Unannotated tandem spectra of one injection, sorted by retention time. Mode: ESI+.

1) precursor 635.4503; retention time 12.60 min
618.447 17
617.464 100
599.497 6
579.507 5
577.362 4
567.370 24
566.509 6
551.449 5
549.390 5
511.384 9
499.397 5

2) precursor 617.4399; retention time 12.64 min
599.406 4
543.399 4
250.998 10
176.958 100
144.975 13

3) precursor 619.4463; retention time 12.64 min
619.446 55
179.060 19
178.058 62
177.054 100
145.028 7

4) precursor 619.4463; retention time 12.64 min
601.468 29
563.328 4
551.347 4
545.450 7
424.383 4
253.044 5
252.008 14
250.997 17
178.996 20
177.966 65
176.994 100
145.958 8
144.964 16

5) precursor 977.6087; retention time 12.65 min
959.654 51
958.840 6
949.611 50
944.792 6
906.546 100
892.642 11
888.509 30
830.649 4
793.525 24
775.473 31
646.402 17
628.414 25
582.299 33
527.278 8
513.284 90
495.275 6
483.357 5
465.340 10
424.192 19
314.310 5
311.087 15
283.087 9

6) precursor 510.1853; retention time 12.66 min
239.076 74
238.079 36
237.079 100

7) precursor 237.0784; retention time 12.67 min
219.209 100
218.005 8
207.116 33
201.225 31
191.243 21
177.076 6
169.050 12
135.157 29
109.060 48

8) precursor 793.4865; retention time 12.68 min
775.612 68
774.608 4
757.629 12
737.484 5
735.592 5
733.501 6
725.617 6
719.539 14
701.616 4
677.540 5
669.559 15
659.440 9
617.491 100
599.532 9
353.177 14
349.246 5
311.065 34
176.976 83

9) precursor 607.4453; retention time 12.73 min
591.521 5
590.542 32
589.698 6
550.439 100
549.683 20

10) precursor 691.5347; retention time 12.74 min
691.544 10
673.549 26
672.604 4
663.577 5
592.445 45
578.490 100
577.606 6
574.518 6
560.453 16
461.386 12
344.264 10
245.144 5
231.104 13

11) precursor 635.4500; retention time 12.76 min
618.519 14
617.474 100
607.630 4
599.527 9
577.488 4
567.500 22
549.445 4
511.349 8
499.375 7

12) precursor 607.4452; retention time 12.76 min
589.517 22
588.511 4
549.452 100
548.845 18

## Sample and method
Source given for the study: soil microbial community
Instrument: LTQ Orbitrap Velos Pro
Time: 20 min after wet-up
Material: arid grassland soil
Method: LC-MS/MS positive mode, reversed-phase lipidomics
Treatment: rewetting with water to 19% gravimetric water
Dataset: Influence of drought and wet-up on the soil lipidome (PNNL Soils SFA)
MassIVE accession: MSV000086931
